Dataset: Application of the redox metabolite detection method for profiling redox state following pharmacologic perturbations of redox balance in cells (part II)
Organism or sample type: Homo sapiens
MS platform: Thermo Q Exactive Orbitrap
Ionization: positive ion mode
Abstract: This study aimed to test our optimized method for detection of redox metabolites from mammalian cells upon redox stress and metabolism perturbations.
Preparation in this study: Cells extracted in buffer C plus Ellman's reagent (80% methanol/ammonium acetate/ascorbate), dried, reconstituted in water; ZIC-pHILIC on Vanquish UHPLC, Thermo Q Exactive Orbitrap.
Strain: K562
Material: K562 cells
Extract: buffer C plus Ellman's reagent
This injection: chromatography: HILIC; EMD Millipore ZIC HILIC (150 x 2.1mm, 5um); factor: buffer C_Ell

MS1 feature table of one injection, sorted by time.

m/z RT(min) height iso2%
185.128 12.48 2.0e5 -
371.013 12.48 1.5e5 -
199.169 12.48 1.3e5 -
177.061 12.48 1.1e5 -
517.057 12.48 8.4e4 -
150.112 12.48 7.9e4 -
617.063 12.48 7.9e4 -
993.304 12.48 6.6e4 -
221.149 12.48 5.9e4 -
275.028 12.48 5.3e4 -
128.070 12.48 5.0e4 -
639.047 12.48 4.8e4 -
344.184 12.51 3.8e5 -
155.079 12.51 3.7e5 -
70.065 12.51 3.0e5 -
621.693 12.51 3.0e5 -
275.037 12.51 9.0e4 -
328.074 12.51 7.7e4 -
218.984 12.51 4.8e4 -
828.255 12.55 3.7e5 -
744.588 12.55 8.9e4 -
163.108 12.55 7.0e4 -
392.995 12.55 6.8e4 -
621.944 12.55 6.2e4 -
618.071 12.55 5.8e4 -
174.128 12.55 5.1e4 -
744.771 12.59 1.3e5 -
169.122 12.59 4.8e4 -
357.249 12.62 4.5e5 -
827.921 12.62 3.1e5 -
828.589 12.62 2.0e5 -
236.998 12.62 1.5e5 -
828.756 12.62 1.4e5 -
179.128 12.62 9.4e4 -
383.217 12.62 6.3e4 -
291.639 12.62 6.2e4 -
424.101 12.66 7.5e5 -
240.142 12.66 1.4e5 -
446.083 12.66 1.1e5 -
184.181 12.66 7.6e4 -
993.705 12.66 7.5e4 -
169.133 12.66 5.9e4 -
72.081 12.66 5.2e4 -
400.969 12.66 5.1e4 -
225.196 12.66 4.9e4 -
189.134 12.70 6.1e5 -
206.055 12.70 3.1e5 -
270.148 12.70 9.1e4 -
210.100 12.70 6.4e4 -
193.133 12.70 5.0e4 -
234.077 12.73 8.7e5 5
828.088 12.73 4.4e5 -
384.966 12.73 2.9e5 -
181.990 12.73 1.5e5 -
827.754 12.73 1.4e5 -
177.102 12.73 1.2e5 -
176.961 12.73 1.1e5 -
406.948 12.73 9.0e4 -
398.933 12.73 9.0e4 -
529.971 12.73 7.1e4 -
193.094 12.73 6.4e4 -
417.978 12.73 6.1e4 -
203.052 12.73 5.7e4 -
993.303 12.73 5.6e4 -
144.102 12.77 6.1e5 -
142.948 12.77 5.1e5 -
320.000 12.77 3.8e5 -
828.422 12.77 2.9e5 -
442.958 12.77 2.6e5 -
278.974 12.77 2.3e5 -
477.968 12.77 2.1e5 -
464.940 12.77 2.1e5 -
376.951 12.77 1.9e5 -
499.950 12.77 1.6e5 -
363.923 12.77 1.6e5 -
304.023 12.77 1.5e5 -
296.985 12.77 1.4e5 -
436.941 12.77 1.1e5 -
345.049 12.77 1.0e5 -
638.972 12.77 9.8e4 -
458.922 12.77 9.6e4 -
220.925 12.77 8.9e4 -
316.188 12.77 8.7e4 -
483.972 12.77 8.7e4 -
261.120 12.77 8.3e4 -
360.973 12.77 8.2e4 -
406.145 12.77 7.7e4 -
284.991 12.77 7.6e4 -
413.078 12.77 7.0e4 -
454.952 12.77 6.9e4 -
151.112 12.77 6.8e4 -
383.013 12.77 6.8e4 -
322.033 12.77 6.4e4 -
440.267 12.77 5.9e4 -
382.956 12.77 5.7e4 -
216.019 12.77 5.0e4 -
455.884 12.77 4.9e4 -
259.938 12.80 7.5e4 -
578.882 12.80 5.5e4 -
160.076 12.84 5.3e5 -
175.144 12.84 1.4e5 -
262.906 12.84 1.4e5 -
183.110 12.84 1.0e5 -
129.139 12.84 8.8e4 -
130.086 12.88 4.2e5 -
988.761 12.88 2.8e5 -
933.831 12.88 2.6e5 -
243.157 12.88 1.7e5 -
988.997 12.88 9.2e4 -
232.042 12.88 4.9e4 -
988.644 12.91 2.9e5 -
933.720 12.91 2.9e5 -
988.821 12.91 2.3e5 -
933.665 12.91 1.6e5 -
934.053 12.91 8.5e4 -
934.167 12.91 7.3e4 -
166.086 12.91 5.2e4 -
372.215 12.91 5.2e4 -
933.943 12.95 2.4e5 -
933.887 12.95 2.0e5 -
988.880 12.95 1.5e5 -
884.840 12.95 1.2e5 -
710.650 12.95 1.1e5 -
621.067 12.95 1.0e5 -
884.578 12.95 9.7e4 -
319.160 12.95 6.3e4 -
333.086 12.95 5.6e4 -
988.703 12.98 3.0e5 -
988.526 12.98 2.9e5 -
988.584 12.98 2.6e5 -
933.776 12.98 2.6e5 -
884.630 12.98 1.6e5 -
884.681 12.98 9.7e4 -
621.819 12.98 7.1e4 -
157.133 12.98 6.2e4 -
547.966 12.98 6.1e4 -
318.966 12.98 5.3e4 -
143.106 12.98 5.0e4 -
598.067 13.02 9.0e5 -
603.023 13.02 6.2e5 -
422.035 13.02 3.3e5 -
988.468 13.02 2.3e5 -
545.965 13.02 2.2e5 -
581.041 13.02 1.8e5 -
988.939 13.02 1.1e5 -
583.926 13.02 1.1e5 -
884.734 13.02 9.9e4 -
586.993 13.02 8.9e4 -
250.037 13.02 7.9e4 -
618.987 13.02 5.1e4 -
563.977 13.06 3.2e5 -
625.005 13.06 2.8e5 -
857.368 13.06 1.0e5 -
444.031 13.06 8.8e4 -
285.199 13.06 6.8e4 -
212.084 13.06 6.7e4 -
431.384 13.06 5.6e4 -
988.999 13.09 8.3e4 -
665.925 13.09 6.7e4 -
220.133 13.09 5.9e4 -
358.233 13.09 5.0e4 -
545.980 13.13 3.9e5 -
567.963 13.13 1.3e5 -
643.943 13.13 1.3e5 -
152.056 13.13 1.3e5 -
546.966 13.13 8.5e4 -
257.153 13.13 6.4e4 -
203.150 13.13 6.4e4 -
659.921 13.13 6.1e4 -
681.901 13.13 5.3e4 -
589.943 13.13 5.2e4 -
290.268 13.13 5.0e4 -
308.090 13.15 6.4e4 -
561.944 13.17 2.3e5 -
952.743 13.17 7.0e4 -
139.018 13.17 6.7e4 -
564.978 13.17 6.6e4 -
169.122 13.17 5.0e4 -
933.610 13.20 1.3e5 -
933.998 13.20 1.1e5 -
659.516 13.20 9.3e4 -
448.363 13.20 6.1e4 -
172.169 13.20 5.9e4 -
172.133 13.20 4.9e4 -
715.059 13.24 2.7e5 -
659.592 13.24 1.9e5 -
164.930 13.24 1.9e5 -
487.213 13.24 1.4e5 -
715.226 13.24 1.4e5 -
203.006 13.24 6.1e4 -
217.950 13.24 5.5e4 -
139.112 13.24 5.1e4 -
325.160 13.28 1.6e5 -
128.953 13.31 1.7e5 -
621.693 13.31 1.2e5 -
177.958 13.31 6.8e4 -
162.929 13.31 5.2e4 -
779.335 13.35 2.4e5 -
218.984 13.35 9.7e4 -
621.818 13.35 9.1e4 -
952.518 13.35 6.6e4 -
659.670 13.42 3.2e5 -
138.068 13.42 2.1e5 -
612.694 13.42 1.7e5 -
779.243 13.42 9.6e4 -
137.028 13.42 5.7e4 -
123.117 13.42 5.6e4 -
714.642 13.46 1.0e6 -
714.558 13.46 7.8e5 -
659.824 13.46 6.1e5 -
714.975 13.46 4.5e5 -
387.030 13.46 1.3e5 -
779.972 13.46 1.3e5 -
828.422 13.46 1.1e5 -
857.168 13.46 9.4e4 -
125.071 13.46 9.2e4 -
374.062 13.46 7.6e4 -
365.035 13.46 7.0e4 -
434.334 13.46 5.1e4 -
659.901 13.49 4.9e5 -
779.517 13.49 4.8e5 -
779.608 13.49 4.4e5 -
355.154 13.49 4.0e5 -
779.699 13.49 3.1e5 -
857.669 13.49 1.9e5 -
857.267 13.49 1.7e5 -
353.146 13.49 9.2e4 -
267.112 13.49 8.4e4 -
409.012 13.49 6.7e4 -
531.072 13.49 6.2e4 -
111.092 13.49 6.0e4 -
191.076 13.53 8.7e5 -
714.892 13.53 7.7e5 -
714.474 13.53 5.5e5 -
714.391 13.53 3.7e5 -
289.053 13.53 3.4e5 -
147.107 13.53 3.0e5 -
147.118 13.53 2.5e5 -
779.791 13.53 2.5e5 -
189.134 13.53 2.2e5 -
226.086 13.53 2.1e5 -
311.035 13.53 1.8e5 -
331.164 13.53 1.8e5 -
857.369 13.53 1.4e5 -
413.164 13.53 1.3e5 -
670.102 13.53 1.3e5 -
130.081 13.53 1.3e5 -
429.141 13.53 1.2e5 -
283.036 13.53 1.2e5 -
250.050 13.53 1.2e5 -
487.108 13.53 1.1e5 -
359.163 13.53 1.1e5 -
509.090 13.53 1.0e5 -
225.052 13.53 9.2e4 -
451.123 13.53 8.8e4 -
315.187 13.53 8.3e4 -
282.221 13.53 7.9e4 -
315.199 13.53 7.5e4 -
479.122 13.53 6.1e4 -
154.123 13.53 6.1e4 -
150.027 13.53 6.0e4 -
84.081 13.57 1.2e6 -
129.102 13.57 1.0e6 -
148.110 13.57 3.4e5 -
779.426 13.57 3.1e5 -
293.217 13.57 3.1e5 -
659.979 13.57 3.1e5 -
399.144 13.57 3.0e5 -
857.467 13.57 1.8e5 -
137.077 13.57 1.8e5 -
612.622 13.57 1.7e5 -
255.097 13.57 1.6e5 -
857.568 13.57 1.5e5 -
366.214 13.57 9.6e4 -
189.081 13.57 9.3e4 -
209.074 13.57 8.3e4 -
213.094 13.57 6.9e4 -
254.149 13.57 6.7e4 -
477.270 13.57 6.4e4 -
144.102 13.57 4.9e4 -
155.127 13.60 1.1e6 -
137.103 13.60 5.7e5 -
659.747 13.60 3.8e5 -
659.514 13.60 1.5e5 -
229.073 13.60 9.6e4 -
210.108 13.60 9.5e4 -
112.076 13.60 9.4e4 -
212.084 13.60 9.3e4 -
191.102 13.60 8.5e4 -
174.992 13.60 6.0e4 -
238.180 13.60 5.6e4 -
468.182 13.64 5.4e5 -
366.040 13.64 4.0e5 -
147.108 13.64 2.9e5 -
952.628 13.64 1.6e5 -
130.081 13.64 1.2e5 -
276.071 13.64 1.2e5 -
506.128 13.64 1.2e5 -
258.060 13.64 1.0e5 -
212.087 13.64 1.0e5 -
512.146 13.64 9.3e4 -
555.146 13.64 8.7e4 -
356.157 13.64 7.4e4 -
304.065 13.68 5.8e5 -
367.134 13.68 5.0e5 -
147.120 13.68 2.1e5 -
612.836 13.68 1.9e5 -
665.127 13.68 1.9e5 -
286.055 13.68 1.3e5 -
464.017 13.68 1.3e5 -
128.071 13.68 1.2e5 -
779.972 13.68 1.2e5 -
360.032 13.68 1.1e5 -
388.022 13.68 1.1e5 -
687.108 13.68 1.0e5 -
485.999 13.68 7.4e4 -
139.050 13.68 7.1e4 -
267.058 13.68 6.7e4 -
174.123 13.68 6.1e4 -
165.088 13.68 5.9e4 -
194.045 13.68 5.9e4 -
203.070 13.68 5.1e4 -
360.205 13.68 4.8e4 -
660.055 13.71 1.9e5 -
779.881 13.71 1.8e5 -
828.087 13.71 1.6e5 -
233.124 13.71 1.2e5 -
400.243 13.71 8.0e4 -
163.075 13.71 7.0e4 -
155.106 13.71 6.0e4 -
538.162 13.71 5.8e4 -
141.091 13.71 5.3e4 -
120.055 13.75 7.3e4 -
305.018 13.75 6.4e4 -
545.964 13.75 6.0e4 -
206.055 13.75 5.9e4 -
157.133 13.75 5.7e4 -
128.953 13.79 1.8e5 -
231.069 13.79 9.5e4 -
151.112 13.79 6.2e4 -
218.984 13.79 5.6e4 -
177.957 13.79 5.3e4 -
172.133 13.82 5.6e4 -
198.905 13.82 5.5e4 -
265.111 13.82 5.4e4 -
162.929 13.82 5.1e4 -
266.966 13.86 9.8e4 -
537.165 13.86 6.2e4 -
217.950 13.86 6.0e4 -
367.005 13.86 5.7e4 -
384.966 13.86 5.3e4 -
172.169 13.89 6.1e4 -
172.097 13.89 5.4e4 -
70.065 13.93 3.6e5 -
317.059 13.93 2.9e5 -
295.077 13.93 2.1e5 -
339.041 13.93 1.0e5 -
278.202 13.93 6.6e4 -
149.060 13.93 6.0e4 -
261.242 13.93 5.0e4 -
491.171 13.97 1.7e5 -
235.047 13.97 9.1e4 -
218.186 14.00 7.8e5 -
665.280 14.00 1.2e5 -
237.196 14.00 1.2e5 -
714.391 14.00 1.1e5 -
388.212 14.00 7.1e4 -
175.107 14.04 7.9e5 -
828.253 14.04 3.2e5 -
175.093 14.04 2.7e5 -
643.300 14.04 2.3e5 -
174.804 14.04 1.9e5 -
213.074 14.04 1.6e5 -
371.200 14.04 1.5e5 -
409.158 14.04 1.2e5 -
393.181 14.04 9.9e4 -
175.179 14.07 7.1e5 -
372.216 14.07 5.6e5 -
351.235 14.07 2.5e5 -
74.023 14.07 1.4e5 -
358.184 14.07 1.4e5 -
180.074 14.07 1.0e5 -
219.189 14.07 1.0e5 -
545.325 14.11 1.0e6 -
387.176 14.11 2.2e5 -
828.087 14.11 2.2e5 -
73.063 14.11 2.0e5 -
373.188 14.11 2.0e5 -
131.129 14.11 1.0e5 -
70.065 14.15 1.1e6 -
871.563 14.15 3.5e5 -
893.544 14.15 2.9e5 -
388.201 14.15 2.1e5 -
213.066 14.15 1.8e5 -
178.126 14.15 1.7e5 -
87.079 14.15 1.4e5 -
191.164 14.15 1.2e5 -
757.380 14.15 9.7e4 -
113.071 14.15 7.0e4 -
719.434 14.18 8.8e5 -
